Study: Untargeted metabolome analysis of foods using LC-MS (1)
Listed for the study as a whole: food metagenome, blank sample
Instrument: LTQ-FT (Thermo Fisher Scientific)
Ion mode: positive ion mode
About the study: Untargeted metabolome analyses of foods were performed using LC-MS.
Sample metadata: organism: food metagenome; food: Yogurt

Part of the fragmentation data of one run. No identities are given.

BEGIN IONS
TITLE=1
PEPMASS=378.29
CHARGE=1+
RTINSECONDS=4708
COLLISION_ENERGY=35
119.1117 8
123.0969 20
169.1503 49
237.2857 19
243.0432 12
267.0509 10
272.1871 6
284.1845 7
285.1145 49
288.1475 31
288.8160 22
312.7985 15
320.9914 35
327.1659 15
329.2756 10
343.0024 14
360.1623 100
361.3671 57
END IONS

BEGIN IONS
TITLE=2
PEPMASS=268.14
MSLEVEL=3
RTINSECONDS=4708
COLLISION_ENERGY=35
212.0750 100
252.1515 10
END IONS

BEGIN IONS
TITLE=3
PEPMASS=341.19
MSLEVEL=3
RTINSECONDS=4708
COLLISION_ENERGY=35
120.9619 8
135.2298 13
145.2059 11
158.9525 11
172.9269 6
212.1291 6
224.9330 11
228.9263 4
233.2188 13
245.2207 6
247.2380 9
251.2806 19
265.4290 4
273.1557 5
284.9859 6
305.4050 7
313.4399 7
323.2939 100
END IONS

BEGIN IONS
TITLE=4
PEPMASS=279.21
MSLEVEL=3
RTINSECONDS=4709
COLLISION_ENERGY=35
105.1914 7
110.9394 19
133.0747 7
135.1280 13
137.2086 11
147.1293 13
161.1761 6
165.2734 21
168.9453 18
182.8812 18
187.2070 8
191.3071 8
200.9254 8
203.1224 22
221.1451 57
237.2749 37
243.0103 31
261.1980 100
END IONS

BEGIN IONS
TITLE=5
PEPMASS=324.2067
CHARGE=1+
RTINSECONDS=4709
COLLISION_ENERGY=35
212.1043 3
268.1826 100
END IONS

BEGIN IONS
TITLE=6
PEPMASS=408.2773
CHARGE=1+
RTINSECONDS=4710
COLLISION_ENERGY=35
136.9582 10
154.8355 6
187.0780 9
199.1510 11
201.2203 6
243.0906 8
265.3051 11
271.2003 9
323.3911 26
327.1390 6
341.1959 55
359.3095 22
362.1822 6
372.2342 8
373.1875 22
378.1436 10
390.2279 100
391.2161 20
END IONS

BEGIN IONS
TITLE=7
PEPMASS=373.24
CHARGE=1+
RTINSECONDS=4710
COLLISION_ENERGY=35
167.1028 5
169.0273 6
173.0562 8
189.0887 5
211.2712 9
224.9359 6
234.2704 4
243.1568 4
251.3038 5
271.1723 5
279.2446 16
281.2891 19
290.1971 4
326.9029 7
339.1013 4
354.7433 12
355.3595 100
356.3333 10
END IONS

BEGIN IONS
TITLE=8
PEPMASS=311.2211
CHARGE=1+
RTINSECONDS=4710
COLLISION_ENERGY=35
96.9506 5
189.2026 2
195.2320 5
197.1143 8
198.8151 3
211.1180 10
217.2284 4
218.9038 2
237.1393 4
253.2001 11
265.2522 3
269.2411 4
275.2103 24
293.2146 100
302.1917 3
END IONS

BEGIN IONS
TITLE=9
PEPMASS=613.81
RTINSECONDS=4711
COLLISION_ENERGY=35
270.1234 6
295.0473 3
307.0118 3
339.7673 5
343.2672 7
399.3947 5
435.3306 4
512.2587 8
537.7054 2
553.4160 8
572.2074 4
575.3635 4
577.3849 5
585.3734 4
591.4564 30
595.9782 100
596.9622 11
605.6421 13
END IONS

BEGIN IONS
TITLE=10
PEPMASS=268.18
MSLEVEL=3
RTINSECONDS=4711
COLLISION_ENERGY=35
212.1224 100
252.2482 5
END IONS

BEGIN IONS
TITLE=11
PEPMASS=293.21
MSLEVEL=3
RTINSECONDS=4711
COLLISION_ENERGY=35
98.7467 5
131.1566 6
137.0553 5
151.1410 9
171.0529 4
177.1792 11
181.2013 6
201.1197 6
209.3341 12
217.3379 9
221.0159 3
233.2874 7
235.1230 25
249.8464 10
251.3086 19
257.4123 9
265.1698 4
275.1543 100
END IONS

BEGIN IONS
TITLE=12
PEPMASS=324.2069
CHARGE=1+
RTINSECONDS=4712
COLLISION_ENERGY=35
212.1017 2
268.2679 100
END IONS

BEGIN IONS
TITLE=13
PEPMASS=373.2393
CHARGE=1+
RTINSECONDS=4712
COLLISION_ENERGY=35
130.9213 10
183.0085 12
191.0920 7
203.0247 13
210.9898 11
235.2422 9
241.2487 7
265.2226 12
269.1342 9
281.3054 28
283.2008 12
309.3243 8
331.8355 7
337.3300 15
339.2705 13
345.8273 9
355.3076 100
356.2624 11
END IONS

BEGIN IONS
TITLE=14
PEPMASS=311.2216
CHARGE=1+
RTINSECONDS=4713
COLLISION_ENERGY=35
155.1621 3
163.9697 3
179.1263 3
183.2290 3
192.8963 3
197.1271 5
225.1528 3
227.0593 5
239.0453 6
250.9213 8
253.2707 2
275.2498 23
283.2057 3
293.1766 100
END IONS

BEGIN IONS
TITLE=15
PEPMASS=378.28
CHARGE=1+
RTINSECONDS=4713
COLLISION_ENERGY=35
113.0750 8
133.1653 10
144.9180 9
149.1305 8
154.8018 9
204.9468 7
211.0861 16
213.1505 8
251.2504 6
264.0235 33
266.1760 9
289.0871 44
328.8151 16
333.2599 21
342.7937 16
359.8460 100
360.9979 62
371.4518 8
END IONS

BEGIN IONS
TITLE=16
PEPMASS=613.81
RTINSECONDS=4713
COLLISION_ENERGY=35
215.1390 20
268.1388 8
277.3116 8
301.0916 4
309.2090 9
343.0019 9
369.2905 15
464.3614 6
515.6196 38
524.8096 3
525.4827 13
537.0552 8
549.0837 6
594.9695 14
596.3019 100
597.5643 8
END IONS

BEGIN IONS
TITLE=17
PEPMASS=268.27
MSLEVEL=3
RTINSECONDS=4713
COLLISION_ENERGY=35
212.0621 100
252.1266 6
END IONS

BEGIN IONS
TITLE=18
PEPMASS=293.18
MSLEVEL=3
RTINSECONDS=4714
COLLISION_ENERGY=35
122.6769 5
137.1031 4
154.9847 6
178.9879 9
197.1663 5
209.2310 11
211.2275 7
215.1927 4
217.0750 4
219.5213 11
223.1506 5
233.1394 5
235.0806 23
237.4424 7
248.9931 5
251.1309 8
257.2454 9
275.3156 100
END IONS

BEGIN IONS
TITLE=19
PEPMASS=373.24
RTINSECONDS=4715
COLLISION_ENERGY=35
168.8904 5
197.1394 7
203.0488 5
211.0446 9
215.0235 8
229.1631 7
231.0890 6
243.0366 6
265.1133 5
279.2109 16
281.1911 30
283.2039 6
311.3336 7
337.2547 14
338.1306 7
354.0701 7
355.2141 100
364.8450 6
END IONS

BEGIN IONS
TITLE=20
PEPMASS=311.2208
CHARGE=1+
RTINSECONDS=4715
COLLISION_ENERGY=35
163.1524 2
170.8849 3
197.1144 4
211.0389 3
223.2670 2
225.1533 6
227.2586 4
235.2289 2
249.2259 2
251.2158 3
253.0785 2
275.1079 17
293.2239 100
END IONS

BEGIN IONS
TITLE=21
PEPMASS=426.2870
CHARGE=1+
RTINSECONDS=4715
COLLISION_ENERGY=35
162.9565 9
183.1472 7
254.7198 9
296.1024 7
322.2174 9
324.2578 9
333.2322 14
354.1225 10
367.4012 16
373.3456 11
377.0883 11
378.4364 8
380.4457 6
384.6891 6
385.3794 9
395.7296 7
408.1676 100
417.2512 7
END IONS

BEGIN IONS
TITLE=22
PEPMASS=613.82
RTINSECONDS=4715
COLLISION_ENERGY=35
269.2605 3
270.1023 6
295.1350 5
299.0788 4
311.1675 10
326.3319 5
347.1168 4
425.2320 7
441.4039 4
471.9508 4
489.7985 15
515.8239 12
527.7457 14
560.2504 15
569.2630 9
576.5605 3
596.2758 100
597.1415 13
END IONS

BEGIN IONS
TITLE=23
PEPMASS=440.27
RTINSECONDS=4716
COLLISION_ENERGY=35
214.0211 26
222.0405 15
277.1676 17
281.3297 23
323.9263 19
325.3556 23
343.1956 25
350.3961 17
353.4210 17
362.3646 20
365.1630 18
387.1474 33
393.9156 15
395.2014 14
404.7565 42
421.1208 34
422.3147 100
423.3266 51
END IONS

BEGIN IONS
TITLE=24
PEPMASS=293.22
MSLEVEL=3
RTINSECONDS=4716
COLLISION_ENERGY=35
95.0409 9
108.9991 7
123.9325 6
150.8524 8
153.0629 10
154.9366 44
165.1669 8
188.9460 10
193.0245 19
211.3546 8
239.0206 15
247.3040 6
249.2749 15
251.4318 44
275.2762 100
END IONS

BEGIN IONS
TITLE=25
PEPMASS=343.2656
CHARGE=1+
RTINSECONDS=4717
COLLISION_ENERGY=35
307.3628 3
325.3195 100
END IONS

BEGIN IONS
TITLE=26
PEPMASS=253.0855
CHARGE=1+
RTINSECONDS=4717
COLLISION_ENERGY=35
107.0435 6
108.9451 12
133.0979 6
137.0169 10
151.0519 95
152.0847 9
174.9842 8
193.1815 9
196.9787 15
206.9697 11
209.1551 10
211.0705 14
217.2589 30
225.0495 46
226.2712 7
235.2388 100
238.1503 24
239.2494 8
END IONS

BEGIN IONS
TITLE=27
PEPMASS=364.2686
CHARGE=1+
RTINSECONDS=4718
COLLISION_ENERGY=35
106.9168 11
113.0142 14
133.0623 7
139.0452 6
153.0276 9
181.0649 11
229.1310 8
237.1223 22
250.2545 7
251.1755 9
259.1972 7
275.7562 11
300.0627 8
305.1909 54
323.0666 6
335.1382 20
346.3274 100
347.2533 66
END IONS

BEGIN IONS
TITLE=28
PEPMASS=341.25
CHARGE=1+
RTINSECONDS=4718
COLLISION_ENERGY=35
135.1384 3
217.0918 3
221.8044 3
223.1500 2
247.0703 2
323.2581 100
323.8958 2
END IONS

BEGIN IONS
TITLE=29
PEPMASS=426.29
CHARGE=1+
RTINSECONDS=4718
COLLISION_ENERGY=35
155.0433 4
159.0512 3
281.0693 29
309.3506 3
317.3154 28
343.0764 17
343.6903 10
346.7972 5
359.2136 11
362.9316 12
371.6807 7
385.2555 17
391.7919 5
393.2483 48
408.1581 100
408.7924 5
409.4459 9
END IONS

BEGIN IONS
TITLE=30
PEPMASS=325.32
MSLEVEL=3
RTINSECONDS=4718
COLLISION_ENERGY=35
109.0184 4
121.0410 4
128.9874 11
143.0627 4
151.3452 6
155.0894 5
158.9382 5
165.1291 4
171.0873 10
193.0124 6
194.9572 4
197.1135 5
211.0149 11
225.2851 8
247.3018 36
254.6894 5
257.3302 7
307.3040 100
END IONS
